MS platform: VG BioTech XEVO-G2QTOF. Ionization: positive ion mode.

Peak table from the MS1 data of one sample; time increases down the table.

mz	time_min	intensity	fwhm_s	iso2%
126.958	14.75	1.4e2	1	-
107.952	14.75	1.8e2	2	-
143.961	14.76	2.7e2	9	-
97.965	14.77	1.9e2	1	-
146.941	14.78	1.8e2	3	-
117.933	14.79	3.2e2	9	-
149.929	14.79	1.4e2	3	-
147.933	14.79	1.1e2	3	-
146.935	14.79	1.6e2	3	-
158.000	14.80	1.3e2	3	-
97.972	14.80	1.5e2	3	-
154.969	14.81	1.2e2	3	-
140.994	14.81	1.2e2	4	-
163.964	14.82	1.4e2	3	-
182.960	14.82	1.3e2	1	-
184.984	14.83	2.3e2	7	-
96.962	14.83	1.6e2	4	-
154.991	14.83	1.3e2	3	-
164.947	14.83	1.2e2	6	-
158.003	14.83	1.2e2	5	-
171.997	14.84	1.2e2	3	-
117.936	14.87	3.2e2	7	-
155.974	14.87	1.1e2	4	-
303.879	14.87	1.3e2	2	-
276.894	14.89	1.2e2	4	-
258.889	14.90	1.4e2	5	-
169.979	14.90	1.6e2	4	-
164.947	14.92	1.7e2	3	-
187.963	14.92	1.3e2	4	-
97.971	14.93	2.0e2	3	-
149.931	14.94	1.5e2	3	-
131.968	14.94	1.4e2	3	-
158.002	14.95	1.2e2	2	-
131.974	14.96	1.1e2	2	-
